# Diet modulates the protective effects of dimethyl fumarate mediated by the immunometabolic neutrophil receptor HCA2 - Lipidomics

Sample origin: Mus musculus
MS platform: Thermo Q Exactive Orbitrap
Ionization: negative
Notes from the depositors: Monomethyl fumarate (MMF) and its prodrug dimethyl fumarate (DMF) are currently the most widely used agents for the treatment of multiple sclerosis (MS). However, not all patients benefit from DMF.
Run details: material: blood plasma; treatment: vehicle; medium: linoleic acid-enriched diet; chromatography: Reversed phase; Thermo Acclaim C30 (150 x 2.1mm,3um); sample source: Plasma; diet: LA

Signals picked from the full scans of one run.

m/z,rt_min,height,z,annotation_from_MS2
2449.766,10.87,2.7e6,1,
898.619,10.87,2.0e6,1,
844.564,10.87,1.1e6,1,
1697.158,10.99,3.9e6,1,
748.530,10.99,2.8e6,1,C43H76NO7P [M-H]-
726.590,10.99,2.8e6,-,C42H80NO8-
913.581,10.99,2.6e6,-,PI 40:4; C49H87O13P [M-H]-
1452.856,10.99,1.3e6,1,
887.566,11.03,1.4e8,1,PI 38:3; C47H85O13P [M-H]-
857.606,11.03,1.5e7,1,
1741.143,11.03,1.4e6,1,
2483.744,11.03,1.2e6,1,
1776.143,11.03,1.2e6,1,
1673.158,11.09,1.4e7,1,
1642.193,11.09,9.8e6,1,
716.524,11.09,4.9e6,1,PE 34:1; C39H76NO8P [M-H]-
2458.737,11.09,3.0e6,1,
2426.768,11.09,3.0e6,1,
2376.753,11.09,1.2e6,1,
1502.116,11.09,1.1e6,1,
830.594,11.15,9.2e8,1,PC 36:2; C44H84NO8P [M+HCOO]-
1616.184,11.15,1.3e8,1,
770.571,11.15,1.1e8,1,
2401.767,11.15,2.3e7,1,
844.607,11.15,9.2e6,1,PC 36:2; C44H84NO8P [M+CH3COO]-
874.618,11.15,5.1e6,1,
820.563,11.15,2.2e6,1,
1630.198,11.15,1.4e6,1,
771.518,11.15,1.3e6,1,
266.981,11.15,1.3e6,-,
898.580,11.19,1.2e7,1,C46H86NNaO12P-
1684.172,11.19,6.7e6,1,
2469.751,11.19,2.2e6,1,
584.526,11.19,1.3e6,1,
1552.132,11.31,5.1e6,1,
2337.714,11.31,1.2e6,1,
766.541,11.36,4.4e7,1,
842.592,11.36,3.6e6,1,PC 37:3; C45H84NO8P [M+HCOO]-
834.527,11.36,2.1e6,1,
1649.159,11.36,1.6e6,1,
1752.158,11.36,1.5e6,1,
1620.114,11.36,1.0e6,1,
863.566,11.41,2.0e7,1,PI 36:1; C45H85O13P [M-H]-
1466.874,11.41,2.8e6,1,
931.554,11.41,1.2e6,1,C46H85NaO15P-
966.568,11.48,2.9e6,1,
853.645,11.48,2.3e6,1,
808.552,11.48,2.0e6,1,
1498.900,11.53,2.1e6,1,
1034.556,11.53,1.4e6,1,
471.385,11.53,1.3e6,-,
742.541,11.64,2.7e7,1,
840.614,11.64,2.7e6,1,
1666.201,11.64,1.9e6,1,
814.599,11.64,1.8e6,1,
810.528,11.64,1.8e6,1,
906.623,11.64,1.7e6,1,PC 42:6; C50H88NO8P [M+HCOO]-
1440.858,11.64,1.3e6,1,
866.628,11.64,1.2e6,1,
1578.147,11.64,1.1e6,1,
1016.585,11.64,1.0e6,1,
880.608,11.70,8.3e7,1,
818.593,11.70,1.4e7,1,
1692.216,11.70,6.9e6,1,
948.596,11.70,4.2e6,1,
1642.201,11.70,2.4e6,1,
1554.147,11.70,1.8e6,1,
1716.217,11.70,1.7e6,1,
750.545,11.70,1.6e6,1,
864.612,11.70,1.5e6,1,
788.583,11.70,1.0e6,1,
856.609,11.76,1.7e8,1,PC 38:3; C46H86NO8P [M+HCOO]-
796.587,11.76,1.5e7,1,C45H84NO8P [M-H]-
1668.216,11.76,9.1e6,1,
1736.203,11.76,2.6e6,1,
1760.203,11.76,1.8e6,1,
870.622,11.76,1.8e6,1,PC 38:3; C46H86NO8P [M+CH3COO]-
758.572,11.76,1.5e6,1,C42H82NO8P [M-H]-
1630.200,11.76,1.5e6,1,
2479.809,11.76,1.1e6,1,
924.596,11.83,9.0e6,1,
774.546,11.83,6.6e6,1,
1804.189,11.83,1.2e6,1,
764.583,11.93,3.8e6,1,
790.599,11.98,9.5e6,1,
992.584,11.98,3.0e6,1,
1060.572,11.98,1.5e6,1,
730.577,11.98,1.3e6,1,
826.562,11.98,1.0e6,1,
868.609,12.03,3.7e6,1,PC 39:4; C47H86NO8P [M+HCOO]-
889.584,12.19,8.9e6,1,
792.558,12.19,2.3e6,1,PE 40:5; C45H80NO8P [M-H]-
957.572,12.19,1.2e6,1,
768.557,12.24,2.6e6,1,PE 38:3; C43H80NO8P [M-H]-
700.531,12.24,2.0e6,1,C39H76NO7P [M-H]-
816.615,12.24,1.4e6,1,C44H86NO7P [M+HCOO]-
776.562,12.28,3.9e6,1,
912.597,12.33,1.9e6,1,C47H88NNaO12P-
844.609,12.38,1.8e7,1,PC 37:2; C45H86NO8P [M+HCOO]-
882.624,12.38,1.1e7,1,
840.615,12.38,6.1e6,1,C46H86NO7P [M+HCOO]-
784.588,12.38,1.8e6,1,
856.609,12.44,1.9e8,1,PC 38:3; C46H86NO8P [M+HCOO]-
1480.890,12.44,6.4e7,1,
796.587,12.44,1.6e7,1,C45H84NO8P [M-H]-
750.545,12.44,1.0e7,1,C43H78NO7P [M-H]-
924.596,12.44,1.0e7,1,C48H88NNaO12P-
1668.216,12.44,9.7e6,1,
1736.203,12.44,2.9e6,1,
2292.490,12.44,2.8e6,1,
870.623,12.44,2.2e6,1,C47H88NO8P [M+HCOO]-
1481.390,12.44,2.2e6,-,
802.562,12.44,2.2e6,1,
1548.876,12.44,2.0e6,1,
1168.749,12.44,1.9e6,2,
1574.553,12.44,1.9e6,2,
1656.217,12.44,1.4e6,1,
1609.046,12.44,1.1e6,1,
900.635,12.44,1.1e6,1,C49H91NO11P-
1804.189,12.51,1.1e6,1,
915.599,12.58,2.2e6,1,PI 40:3; C49H89O13P [M-H]-
829.646,12.63,1.0e7,1,C46H90N2O8P-
769.624,12.63,1.7e6,1,C44H86N2O6P-
897.633,12.63,1.1e6,1,C47H91N2NaO10P-
806.593,12.69,2.0e7,1,
803.630,12.69,4.6e6,1,SM 38:1;O2; C43H87N2O6P [M+HCOO]-
746.571,12.69,2.6e6,1,
816.615,12.69,1.6e6,1,
610.542,12.69,1.1e6,-,
874.579,12.69,1.1e6,1,
1454.874,12.73,2.4e7,1,
1594.197,12.73,2.2e6,1,
1644.215,12.73,2.1e6,1,
2242.472,12.73,1.3e6,1,
859.626,12.80,8.6e6,1,
832.609,12.86,5.6e8,1,
1620.215,12.86,6.4e7,1,
772.587,12.86,6.0e7,1,C43H84NO8P [M-H]-
2407.812,12.86,1.0e7,1,
1688.203,12.86,7.4e6,1,
846.622,12.86,5.1e6,1,
752.561,12.86,3.5e6,1,
876.634,12.86,2.6e6,1,
2475.798,12.86,2.3e6,1,
726.546,12.86,2.1e6,1,
822.581,12.86,1.9e6,1,
2433.839,12.86,1.1e6,1,
900.596,12.91,1.5e7,1,
1643.269,12.91,3.8e6,1,
832.674,12.91,2.3e6,-,
855.660,12.96,2.1e7,1,SM 42:3;O2; C47H91N2O6P [M+HCOO]-
768.556,12.96,3.8e6,1,PE 38:3; C43H80NO8P [M-H]-
795.639,12.96,2.5e6,1,
1756.190,13.02,2.5e6,1,
923.649,13.02,1.6e6,1,C49H93N2NaO10P-
1824.175,13.07,1.1e6,1,
968.583,13.12,4.0e6,1,
1036.571,13.12,1.9e6,1,
826.644,13.18,4.2e6,1,
780.637,13.18,2.5e6,1,C46H87NO8 [M-H]-
1480.890,13.18,1.3e6,1,
858.625,13.23,2.9e7,1,PC 38:2; C46H88NO8P [M+HCOO]-
926.613,13.23,3.3e6,1,C48H90NNaO12P-
882.625,13.23,2.5e6,1,
798.604,13.23,2.2e6,1,C45H86NO8P [M-H]-
728.562,13.23,1.4e6,1,
829.647,13.28,4.5e6,1,SM 40:2;O2; C45H89N2O6P [M+HCOO]-
800.629,13.28,3.7e6,1,
754.622,13.28,2.6e6,1,C44H84NO8-
776.562,13.28,1.6e6,1,
994.601,13.28,1.5e6,1,
744.558,13.38,4.9e6,1,
1468.893,13.44,1.3e6,1,
852.661,13.53,2.9e6,1,C49H90NO10-
806.655,13.53,1.3e6,1,C48H89NO8 [M-H]-
826.645,13.80,2.1e6,1,
911.651,13.80,1.4e6,1,
780.639,13.80,1.3e6,1,C46H87NO8 [M-H]-
1468.894,13.85,1.7e7,1,
843.666,13.85,7.4e6,1,SM 41:2;O2; C46H91N2O6P [M+HCOO]-
1536.881,13.85,2.2e6,1,
842.676,13.91,7.2e6,-,
888.682,13.91,4.2e6,1,
778.579,14.05,1.2e6,1,
816.661,14.09,2.3e6,-,
752.563,14.09,1.2e6,1,
862.667,14.09,1.2e6,1,
817.649,14.14,1.5e6,1,SM 39:1;O2; C44H89N2O6P [M+HCOO]-
846.627,14.17,7.3e6,1,PC 37:1; C45H88NO8P [M+HCOO]-
884.643,14.17,3.0e6,1,
914.615,14.17,1.1e6,1,
802.580,14.23,1.6e6,1,C47H82NO7P [M-H]-
840.661,14.30,2.3e6,1,
794.655,14.30,1.1e6,1,C47H88NO8-
872.687,14.34,3.7e6,1,
826.682,14.34,2.3e6,1,
529.465,14.43,1.5e7,1,
780.595,14.43,1.2e6,1,
814.645,14.49,1.6e6,1,
754.579,14.49,1.4e6,1,C43H82NO7P [M-H]-
